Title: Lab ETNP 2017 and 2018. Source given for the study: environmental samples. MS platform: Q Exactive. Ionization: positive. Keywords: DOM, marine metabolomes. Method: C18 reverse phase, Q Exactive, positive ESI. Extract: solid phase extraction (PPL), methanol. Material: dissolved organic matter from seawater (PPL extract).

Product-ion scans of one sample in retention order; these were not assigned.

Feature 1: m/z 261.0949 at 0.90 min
261.0947,10000 243.1335,618 229.0677,221 219.1350,262 201.1235,608 181.0977,243 173.0960,216 171.0637,515 169.0497,204 165.0549,321 152.0704,254 142.0865,321 140.0706,313 139.0863,609 139.0391,338 127.0393,261 126.0550,366 115.0393,204 113.0598,362 111.0441,364 109.0649,239 99.0440,305 98.0601,240 97.0288,367 95.0493,354 88.0760,237 83.0495,316 81.0338,246

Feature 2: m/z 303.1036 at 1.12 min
303.1048,10000 285.1864,133 285.1486,268 271.1294,188 271.0790,438 259.1662,158 257.1521,141 257.1139,135 243.1344,211 239.1048,173 201.0915,139 185.0790,137 171.1165,170 168.1383,155 165.1022,142 157.1012,148 116.0715,151 114.0547,185 112.0751,167 111.0441,146 109.0647,141 105.0703,139 100.0761,146 99.0441,185 95.0492,196 85.0285,224 83.0493,326 81.0700,215

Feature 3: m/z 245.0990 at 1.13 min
245.0997,10000 227.1400,191 227.1049,281 213.0717,195 203.1036,167 199.1113,171 185.0947,323 171.0770,220 168.0661,242 167.0701,186 154.0499,286 153.0549,195 139.0756,180 139.0391,451 138.0549,250 135.0445,157 132.0656,246 128.0705,218 126.0552,300 125.0600,186 111.0439,432 110.0601,247 109.0650,194 99.0443,173 95.0495,171 86.0967,161 83.0494,239 79.0545,158

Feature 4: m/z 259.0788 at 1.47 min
259.0787,10000 241.1571,410 241.1234,457 231.1381,399 213.1285,305 199.1128,302 167.0698,462 163.0762,345 160.0874,337 153.0548,594 149.0595,432 139.0389,621 125.0606,450 121.0650,355 113.0595,354 111.0441,440 109.0651,379 107.0857,390 105.0701,316 99.0440,389 98.0601,321 95.0492,609 93.0700,372 87.0443,295 84.0447,362 83.0493,439 81.0702,355 79.0547,329

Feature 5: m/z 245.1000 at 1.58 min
245.0998,10000 227.1421,240 227.1077,203 213.0730,185 209.0801,174 203.1034,438 199.0606,185 197.0383,201 185.0946,266 181.0496,216 157.1014,148 153.0550,219 149.0592,180 139.0397,259 128.0707,180 125.0601,208 123.0810,211 113.0602,156 111.0441,402 109.0649,200 99.0443,269 98.0599,153 97.0649,186 97.0285,212 95.0492,209 85.0288,147 83.0495,209 81.0701,181

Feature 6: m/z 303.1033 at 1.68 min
303.1048,10000 285.1503,180 285.1187,104 285.0843,116 271.0786,224 259.2021,198 257.1534,168 257.1255,124 243.1363,188 204.0849,120 197.1320,115 179.0696,104 157.0483,103 152.0706,122 151.0761,133 150.0559,116 143.0848,137 137.0967,97 137.0601,161 121.0652,147 113.0599,118 112.0762,134 99.0439,131 97.0285,114 93.0701,128 91.0542,135 83.0492,166 81.0702,119

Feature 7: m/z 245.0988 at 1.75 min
245.0994,10000 227.1457,403 213.0730,340 209.0814,291 201.1029,217 199.1113,421 185.0946,343 181.0499,289 171.1173,229 170.0811,230 167.0701,307 157.1015,255 153.0547,219 140.1074,349 126.0547,349 125.0601,332 123.0804,221 111.0441,572 109.0647,283 107.0492,304 101.0597,265 99.0441,216 97.0649,236 97.0282,204 95.0491,469 91.0541,285 85.0286,289 83.0493,388

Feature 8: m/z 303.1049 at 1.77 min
303.1046,10000 285.1524,179 285.1213,135 271.0795,141 259.1461,111 258.0311,124 257.1532,233 257.1174,117 243.1371,140 243.1103,118 177.0906,195 167.0822,196 159.1160,114 153.0549,109 152.0706,226 147.0797,129 137.0606,132 135.0802,133 119.0861,179 116.0708,163 111.0438,167 110.0600,127 109.0649,147 105.0700,166 99.0442,147 97.0653,115 93.0702,110 83.0495,117

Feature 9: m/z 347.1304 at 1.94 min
347.1286,10000 329.1449,160 329.1099,216 329.0752,187 315.1030,128 309.2159,97 303.1342,125 301.1167,172 227.1065,97 213.1272,106 201.0725,238 189.1227,103 187.0579,204 171.1165,124 169.0486,152 163.0760,126 159.0794,102 157.1005,108 145.0994,159 123.0442,116 111.0444,129 109.0645,104 99.0440,94 98.0599,144 95.0855,111 95.0491,151 85.0282,95 83.0492,177

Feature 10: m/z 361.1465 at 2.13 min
361.1452,10000 343.1247,641 317.1509,276 300.1252,217 299.1069,218 257.0987,288 201.0733,317 187.0586,209 175.0757,209 167.0705,275 165.0543,211 161.0598,228 159.0812,220 149.0965,216 138.0548,207 128.0709,287 127.0756,248 127.0393,223 125.0595,237 111.0444,328 110.0602,249 109.0649,254 99.0442,263 97.0286,282 95.0494,298 91.0544,205 85.0286,281 83.0495,303

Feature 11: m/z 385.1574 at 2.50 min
368.1363,5335 367.1498,10000 367.0999,9593 353.1356,4473 350.1270,5208 349.1331,7649 349.0939,5719 339.1101,4964 335.1234,4724 321.1358,4738 321.0993,9349 303.1238,4729 303.0876,6049 275.0900,7306 259.0987,4661 257.0817,6031 247.0969,5149 233.0809,4392 229.0862,4937 213.0916,4769 201.0912,5484 197.0964,5014 173.0968,7382 161.0964,4561 121.0648,4797 111.0440,4464 109.0649,5316 95.0493,5633

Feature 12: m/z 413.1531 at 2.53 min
396.1291,6518 395.1849,3917 395.1419,10000 378.1222,6316 377.1270,6677 359.1149,4079 349.1334,4266 349.0938,4495 331.1199,7020 331.0814,4125 313.1084,3559 303.1237,3467 285.1130,3583 271.0969,3733 259.0968,4636 257.0810,3868 243.1024,4939 217.0863,3473 215.1074,3479 201.0909,3859 171.1162,3568 159.0807,4073 137.0600,4103 109.0648,3990 99.0443,4299 95.0492,3767 86.0966,4627 83.0494,3923

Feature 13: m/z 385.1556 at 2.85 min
368.1360,8717 367.1487,10000 353.1360,5850 350.1263,6939 349.1295,7877 331.1183,5865 321.1348,5855 321.0979,8416 303.1234,7945 303.0869,5957 289.1079,6351 275.1290,6268 275.0903,6030 261.1107,5875 257.0802,6501 247.0948,6161 243.1024,8202 233.0810,5831 229.0863,5923 215.1064,6759 201.0915,8290 177.0908,6161 175.0756,5991 173.0957,5831 163.0754,6429 145.1012,5879 109.0649,6511 95.0495,6803

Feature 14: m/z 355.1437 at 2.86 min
355.1425,10000 338.1258,4356 337.1762,3006 337.1349,9361 323.1241,5452 320.1154,3414 319.1205,5201 305.1135,3097 291.1250,5191 291.0874,3132 277.1124,3382 273.1126,4874 259.0949,3125 245.1161,3034 231.1014,4669 217.0855,4576 213.0917,3351 203.1069,4473 201.0911,3062 177.0906,3064 175.0751,3510 173.0960,2997 161.0963,3326 159.0806,3326 151.0757,2941 147.0807,3519 145.1008,2913 109.0650,2980

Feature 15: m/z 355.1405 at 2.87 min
355.1427,10000 338.1224,4160 337.1359,8231 323.1252,5511 320.1147,2676 319.1209,5038 305.1139,3973 295.1270,2888 291.1245,4681 291.0872,2842 273.1131,4795 259.0980,3036 245.1172,3361 245.0797,2819 231.1003,3602 227.1066,2735 217.0854,3363 203.1069,3902 189.0912,3988 175.0756,3550 173.0961,3238 161.0965,3292 159.0805,3261 157.1016,2754 147.0804,3483 123.0806,2663 107.0856,2751 95.0492,3521

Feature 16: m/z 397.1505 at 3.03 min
397.1530,10000 380.1338,2765 379.1444,7571 365.1346,5615 361.1297,3938 351.1482,2586 347.1224,3953 333.1357,4919 319.1229,3065 315.1240,4208 301.1090,3444 287.1289,3292 273.1133,3677 269.1178,2534 259.0974,2820 245.1166,2729 231.1011,2694 229.1227,2319 227.1071,2965 215.1073,2525 213.0921,2679 203.1064,2382 201.0913,2977 199.1122,2667 187.1115,2430 173.0961,2398 159.0800,2852 109.0652,2357

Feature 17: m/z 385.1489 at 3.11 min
368.1367,4857 367.1433,8018 350.1286,4580 349.1288,10000 331.1180,4670 321.1338,7626 303.1231,7659 289.1075,7268 275.1277,4376 271.0970,4788 261.1109,6256 243.1021,5750 229.0869,6228 219.1010,4396 217.0853,4474 215.1064,6081 205.0858,4723 201.0910,6150 189.0911,4629 187.0754,5232 177.0906,4812 175.0753,4780 173.0958,4849 161.0961,4441 159.0802,5591 147.0801,4356 125.0597,5110 109.0647,4739

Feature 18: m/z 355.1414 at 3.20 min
355.1384,10000 338.1252,2859 337.1320,6475 323.1222,4011 319.1181,4512 309.1364,2771 305.1082,3340 291.1232,5259 277.1098,3391 273.1125,4966 259.0959,3665 245.1170,3650 231.1017,4998 217.1216,3213 217.0857,3936 213.0914,2717 203.1066,4280 199.1115,2603 189.0910,4224 185.0960,2664 175.0753,3713 173.0962,2844 161.0962,3293 159.1170,2578 157.1013,3013 147.0805,2595 135.0806,2642 105.0699,2588

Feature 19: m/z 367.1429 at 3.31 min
367.1404,10000 349.1283,5885 335.1227,4687 331.1184,2717 321.1372,2558 303.1597,2015 303.1241,3805 289.1100,2757 285.1125,2563 275.1292,2536 271.0975,2516 261.1130,2587 257.1166,3050 243.1018,3773 233.1659,3523 229.1219,2853 229.0854,2049 215.1069,2949 211.1124,2187 203.1060,2197 201.0908,2580 189.0906,2207 173.0961,2411 164.0703,2284 157.1013,2312 147.0919,2015 145.1012,2141 109.0648,2020

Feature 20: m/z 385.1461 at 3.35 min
368.1363,4041 367.2601,4189 367.1354,5562 350.1288,3999 349.1291,5614 321.1342,6702 317.1030,4220 307.1198,4456 303.1228,6402 289.1071,7799 275.1270,5347 275.0920,4175 271.0965,4078 261.1124,6612 247.0952,4551 243.1014,5699 238.1801,10000 215.1065,5966 201.0912,6071 189.0912,4391 187.0756,4388 173.0962,5218 159.0802,4648 157.1009,4097 147.0803,4126 119.0857,4690 109.0650,5050 95.0492,4561

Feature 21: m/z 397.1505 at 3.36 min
397.1464,10000 379.1389,2974 365.1301,2120 361.1270,2332 351.1444,1427 337.1294,1483 333.1326,2610 319.1180,1917 315.1213,2391 301.1060,2300 287.1267,2163 273.1117,2238 269.1163,1387 255.1016,1581 245.1172,1676 231.1010,1460 229.1225,1349 227.1063,1859 217.0860,1709 215.1068,1703 213.0916,1472 199.1111,1487 189.0913,1384 187.1120,1332 185.0961,1460 173.0959,1587 157.1011,1465 109.0648,1437

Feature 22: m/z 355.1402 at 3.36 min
355.1366,10000 337.1324,6245 323.1231,4443 319.1184,5425 309.1356,4167 305.1091,3882 295.1263,4783 291.1238,5996 277.1128,6187 273.1127,4402 263.1270,3186 259.0967,5088 249.1093,3196 245.1173,4258 231.1012,6626 217.1208,3027 217.0846,4133 203.1066,3938 189.0908,5454 187.1117,3484 185.0963,3206 175.0750,3372 173.0963,3977 157.1013,3010 147.0805,3320 135.0803,3145 119.0855,2898 109.0650,3103

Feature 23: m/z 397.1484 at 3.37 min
397.1459,10000 379.1377,2969 365.1310,1876 361.1259,1935 351.1430,1805 347.1144,1417 337.1285,1538 333.1323,2032 319.1183,1969 315.1212,1655 301.1062,1694 287.1266,1844 273.1110,2220 269.1160,1455 259.0954,1510 255.1017,1465 245.1170,1614 241.1224,1431 231.1008,1454 229.1226,1395 227.1066,1570 215.1064,1582 213.0913,1388 189.0909,1366 185.0958,1364 173.0961,1409 159.0807,1425 157.1013,1357

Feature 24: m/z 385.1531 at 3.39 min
368.1366,5486 367.1392,7816 349.1263,5567 339.1463,4851 321.1340,8315 307.1187,6933 303.1233,6668 289.1078,10000 275.1259,5559 275.0925,5550 271.0969,5064 261.1127,7581 247.0954,5542 243.1020,7568 229.0865,6301 219.1012,5213 215.1066,7850 205.0857,5252 201.0910,6779 199.1116,4957 189.0908,6404 173.0960,6570 163.0755,5000 159.0807,5631 157.1013,5922 147.0802,4872 119.0856,4834 95.0493,5324

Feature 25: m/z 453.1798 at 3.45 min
453.1788,10000 435.1737,3372 421.1579,3159 403.1486,3735 389.1661,1693 375.1485,1881 371.1550,1659 357.1337,1891 329.1392,2079 311.1281,2124 297.1126,2004 269.1172,2384 215.1062,1954 201.0900,1868 199.1121,1680 173.0961,1694 167.1068,1804 161.0964,1837 147.0805,1698 145.1012,1716 137.0596,1730 135.0806,1659 123.0804,1842 119.0858,1685 113.0597,1923 111.0442,1675 109.0648,1644 95.0493,1611

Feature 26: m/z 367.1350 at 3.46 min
367.1386,10000 349.1705,2505 349.1303,4229 335.1605,3003 335.1219,4048 331.1547,2401 331.1181,3020 321.1326,3066 303.1244,3740 289.1086,2673 285.1488,2109 285.1128,2301 275.1298,2063 271.0966,2290 261.1132,2505 257.1180,2024 243.1013,2778 229.1219,2242 229.0857,2328 215.1068,3271 201.0910,2812 189.0910,1954 187.1116,2050 180.0653,3193 173.0963,2209 171.1170,2189 145.1013,1925 95.0492,1985

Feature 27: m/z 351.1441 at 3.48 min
351.1469,10000 333.1368,4795 319.1284,5483 315.1592,1893 315.1233,2695 305.1402,3201 302.1029,1985 291.1280,1987 287.1292,3989 274.1071,2104 273.1143,2563 259.1317,1971 245.1169,2825 241.1223,2300 227.1064,2372 217.1218,2025 213.0905,2098 203.1066,1963 199.1121,2590 187.1119,1969 185.0960,2115 173.0959,2245 171.1172,2135 161.0961,2522 157.1012,1986 145.1013,2605 119.0857,2063 109.0648,1920

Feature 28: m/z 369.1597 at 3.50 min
369.1545,10000 351.1450,6175 337.1371,4292 333.1335,7133 305.1390,6261 291.1235,6104 287.1281,6159 277.1088,3889 273.1133,5081 259.1330,4510 259.0959,4460 245.1167,5713 231.1016,5165 227.1074,4135 217.1222,4264 217.0858,4242 203.1067,5378 199.1116,3729 191.1062,3919 189.0910,4193 187.1117,3701 185.0963,3932 177.0908,3922 175.1120,3841 175.0754,3874 159.0804,3815 157.1012,3960 135.0804,3818

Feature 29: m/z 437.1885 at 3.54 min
437.1881,10000 419.1824,5214 419.1346,5160 405.1696,4009 401.1657,4994 387.1528,3670 373.1707,3755 373.1244,3630 359.1511,4553 345.1315,3259 341.1367,3684 341.1022,3786 313.1445,3641 313.1078,5057 285.1138,3792 281.1171,4672 269.1171,3496 267.1019,3587 253.1232,3991 243.1010,3735 239.1074,4319 225.1274,3527 197.0965,3442 163.0747,3256 159.0808,3336 109.0649,4632 95.0491,4846 83.0491,3638

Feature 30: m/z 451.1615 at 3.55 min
451.1571,10000 433.1436,2903 419.1353,1575 415.1280,1630 405.1552,1276 387.1419,1332 373.1275,1613 369.1349,1261 359.1500,1389 355.1163,1473 341.1375,1376 327.1225,1749 313.1067,1445 281.1168,1455 269.1164,1333 253.1234,1385 197.0965,1284 189.0916,1395 163.0755,1261 151.0751,1195 135.0803,1268 119.0855,1213 111.0440,1183 109.0649,1748 105.0702,1359 95.0494,1885 93.0700,1548 83.0494,1536
